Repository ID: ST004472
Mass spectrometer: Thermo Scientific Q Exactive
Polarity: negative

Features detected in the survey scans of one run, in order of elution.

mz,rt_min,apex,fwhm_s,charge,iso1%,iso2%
140.964,8.29,5.1e4,26,-,-,-
281.108,8.32,8.9e4,15,-,-,-
218.053,8.32,4.4e4,23,-,-,-
156.001,8.37,1.3e5,115,-,-,-
244.109,8.39,2.0e5,9,1,11,-
286.912,8.39,8.5e4,48,-,-,-
199.058,8.39,5.0e4,26,-,-,-
232.924,8.39,4.7e4,51,-,-,-
235.953,8.41,2.4e5,69,-,-,-
163.082,8.41,1.4e5,29,-,-,-
176.983,8.41,5.6e4,69,-,-,-
183.092,8.41,5.0e4,10,-,-,-
136.991,8.44,7.2e4,105,-,-,-
174.036,8.54,1.7e5,18,-,-,-
176.033,8.54,5.1e4,22,-,-,-
106.041,8.56,3.5e5,100,-,-,-
224.803,8.56,1.2e5,66,-,-,-
127.001,8.61,7.3e4,61,-,-,-
172.088,8.63,6.1e4,9,-,-,-
226.801,8.63,6.0e4,67,-,-,-
134.844,8.63,4.3e4,82,-,-,-
135.895,8.66,3.4e5,94,1,6,-
259.113,8.68,1.5e5,15,1,12,-
235.068,8.68,4.5e4,12,-,-,-
236.953,8.71,1.0e5,61,-,-,-
313.097,8.71,8.9e4,12,-,-,-
176.002,8.73,1.9e5,15,-,-,-
132.900,8.76,1.7e5,87,-,-,-
137.892,8.76,1.3e5,91,-,-,-
229.072,8.76,5.7e4,10,-,-,-
201.057,8.76,4.6e4,10,-,-,-
187.107,8.76,4.5e4,111,-,-,-
153.103,8.78,2.7e5,10,-,-,-
336.135,8.78,1.7e5,15,1,20,-
185.043,8.80,1.1e5,10,-,-,-
88.998,8.80,1.0e5,9,-,-,-
177.905,8.80,4.5e4,74,-,-,-
89.051,8.85,9.1e4,6,-,-,-
141.070,8.85,7.1e4,38,-,-,-
180.041,8.85,6.0e4,83,-,-,-
249.051,8.90,8.2e4,12,-,-,-
103.007,8.90,7.7e4,15,-,-,-
140.963,8.90,7.0e4,42,-,-,-
78.986,8.90,4.9e4,12,-,-,-
71.013,8.93,7.0e4,115,-,-,-
99.006,8.95,1.6e5,80,-,-,-
84.045,8.95,6.2e4,22,-,-,-
143.021,8.95,4.5e4,110,-,-,-
180.926,8.95,4.2e4,39,-,-,-
128.035,8.98,2.8e5,17,-,-,-
123.989,8.98,8.7e4,41,-,-,-
198.892,8.98,5.3e4,41,-,-,-
156.965,9.00,4.8e4,47,-,-,-
181.009,9.02,6.7e4,42,-,-,-
235.072,9.05,1.3e5,18,-,-,-
153.103,9.05,1.3e5,12,-,-,-
307.067,9.07,5.2e4,6,-,-,-
285.085,9.10,3.3e5,13,1,17,-
194.906,9.10,3.0e5,71,-,-,-
225.064,9.10,1.9e5,13,-,-,-
278.000,9.10,1.1e5,66,-,-,-
283.023,9.10,6.6e4,7,-,-,-
211.882,9.10,4.1e4,78,-,-,-
165.006,9.12,1.3e5,11,-,-,-
159.092,9.12,7.5e4,14,-,-,-
115.007,9.12,4.3e4,113,-,-,-
263.038,9.14,2.7e5,13,-,-,-
142.066,9.14,2.4e5,14,-,-,-
204.079,9.14,2.1e5,14,-,-,-
407.172,9.14,1.9e5,11,1,27,-
299.070,9.14,1.6e5,13,-,-,-
319.000,9.14,1.5e5,15,-,-,-
158.061,9.14,1.0e5,32,-,-,-
398.123,9.14,8.2e4,13,-,-,-
241.056,9.14,6.6e4,13,-,-,-
136.893,9.14,5.8e4,16,-,-,-
277.015,9.14,4.6e4,11,-,-,-
327.086,9.14,4.6e4,11,-,-,-
346.018,9.14,4.5e4,11,-,-,-
105.979,9.14,4.3e4,7,-,-,-
151.026,9.14,4.1e4,24,-,-,-
115.076,9.17,3.4e5,106,-,-,-
239.059,9.17,2.6e5,13,-,-,-
429.154,9.17,2.3e5,11,1,26,-
288.060,9.17,1.7e5,14,-,-,-
487.112,9.17,1.7e5,10,-,-,-
143.071,9.17,1.2e5,188,-,-,-
171.102,9.17,1.1e5,160,-,-,-
93.034,9.17,1.1e5,117,-,-,-
320.997,9.17,9.7e4,10,-,-,-
169.087,9.17,8.5e4,120,-,-,-
114.019,9.17,8.3e4,120,-,-,-
258.921,9.17,8.0e4,15,-,-,-
314.905,9.17,7.2e4,13,-,-,-
489.109,9.17,6.6e4,8,-,-,-
130.066,9.17,6.6e4,11,-,-,-
221.800,9.17,6.3e4,17,-,-,-
172.142,9.17,5.5e4,135,-,-,-
545.071,9.17,5.1e4,6,-,-,-
124.905,9.17,4.9e4,28,-,-,-
376.958,9.17,4.8e4,11,-,-,-
157.050,9.17,4.8e4,44,-,-,-
148.970,9.17,4.6e4,28,-,-,-
186.056,9.17,4.5e4,13,-,-,-
309.170,9.17,4.3e4,23,-,-,-
119.050,9.19,3.6e5,17,1,11,-
232.069,9.19,3.0e5,81,-,-,-
202.991,9.19,2.0e5,15,-,-,-
72.009,9.19,1.8e5,7,-,-,-
115.920,9.19,1.7e5,13,-,-,-
330.919,9.19,1.3e5,14,-,-,-
227.201,9.19,1.2e5,120,-,-,-
99.926,9.19,9.7e4,30,-,-,-
425.123,9.19,7.7e4,11,-,-,-
122.025,9.19,7.3e4,97,-,-,-
157.024,9.19,6.4e4,135,-,-,-
156.005,9.19,6.3e4,108,-,-,-
284.096,9.19,5.9e4,14,-,-,-
126.056,9.19,5.8e4,20,-,-,-
180.066,9.19,5.0e4,33,-,-,-
157.077,9.19,5.0e4,15,-,-,-
220.147,9.19,4.8e4,13,-,-,-
327.181,9.19,4.8e4,20,-,-,-
204.046,9.19,4.5e4,20,-,-,-
247.990,9.19,4.4e4,13,-,-,-
312.908,9.21,1.5e5,14,-,-,-
236.105,9.21,1.3e5,18,-,-,-
445.091,9.21,1.2e5,14,-,-,-
221.154,9.21,1.1e5,18,-,-,-
348.139,9.21,1.0e5,10,-,-,-
577.204,9.21,1.0e5,8,-,-,-
448.102,9.21,9.7e4,14,-,-,-
156.998,9.21,8.3e4,111,-,-,-
342.029,9.21,8.2e4,13,-,-,-
162.020,9.21,6.8e4,35,-,-,-
332.915,9.21,6.4e4,11,-,-,-
235.061,9.21,6.1e4,39,-,-,-
155.071,9.21,6.0e4,37,-,-,-
100.933,9.21,6.0e4,7,-,-,-
163.063,9.21,5.9e4,11,-,-,-
313.908,9.21,5.7e4,6,-,-,-
183.102,9.21,5.7e4,23,-,-,-
367.106,9.21,5.6e4,15,-,-,-
118.005,9.21,4.9e4,90,-,-,-
616.215,9.21,4.7e4,7,-,-,-
550.148,9.21,4.5e4,8,-,-,-
311.912,9.21,4.2e4,13,-,-,-
378.955,9.21,4.2e4,17,-,-,-
412.125,9.21,4.1e4,15,-,-,-
200.048,9.24,3.6e5,11,1,9,31
302.106,9.24,2.3e5,15,-,-,-
148.040,9.24,1.9e5,40,-,-,-
340.033,9.24,1.7e5,17,-,-,-
249.049,9.24,1.6e5,18,-,-,-
146.061,9.24,1.6e5,21,-,-,-
356.171,9.24,1.5e5,20,-,-,-
265.075,9.24,1.3e5,105,-,-,-
334.152,9.24,1.3e5,13,-,-,-
117.929,9.24,1.0e5,56,-,-,-
538.192,9.24,9.7e4,11,-,-,-
306.083,9.24,9.4e4,28,-,-,-
148.906,9.24,9.1e4,107,-,-,-
262.044,9.24,8.3e4,14,-,-,-
175.001,9.24,7.7e4,13,-,-,-
427.118,9.24,6.9e4,20,-,-,-
220.971,9.24,6.5e4,20,-,-,-
196.025,9.24,6.5e4,7,-,-,-
447.086,9.24,5.9e4,13,-,-,-
279.989,9.24,5.4e4,13,-,-,-
123.946,9.24,5.3e4,24,-,-,-
263.997,9.24,5.2e4,7,-,-,-
117.034,9.24,5.0e4,18,-,-,-
153.868,9.24,4.9e4,14,-,-,-
160.935,9.24,4.4e4,17,-,-,-
118.066,9.26,3.2e5,11,1,8,-
204.064,9.26,2.8e5,24,1,13,-
212.835,9.26,1.3e5,18,-,-,-
146.988,9.26,1.1e5,15,-,-,-
164.041,9.26,1.1e5,8,-,-,-
409.091,9.26,9.1e4,14,-,-,-
262.048,9.26,8.9e4,25,-,-,-
450.085,9.26,7.2e4,13,-,-,-
194.045,9.26,6.5e4,10,-,-,-
131.071,9.26,6.4e4,139,-,-,-
403.074,9.26,5.8e4,17,-,-,-
385.108,9.26,5.6e4,14,-,-,-
261.059,9.26,5.5e4,14,-,-,-
250.145,9.26,5.4e4,98,-,-,-
134.025,9.26,4.5e4,36,-,-,-
532.176,9.26,4.2e4,11,-,-,-
214.833,9.28,9.5e4,15,-,-,-
164.036,9.28,9.1e4,13,-,-,-
96.009,9.28,6.8e4,23,-,-,-
391.125,9.28,6.4e4,17,-,-,-
141.055,9.28,5.1e4,7,-,-,-
331.149,9.28,4.3e4,21,-,-,-
78.919,9.28,4.3e4,7,-,-,-
164.206,9.28,4.2e4,18,-,-,-
109.041,9.31,3.1e5,61,-,-,-
338.037,9.31,6.4e4,17,-,-,-
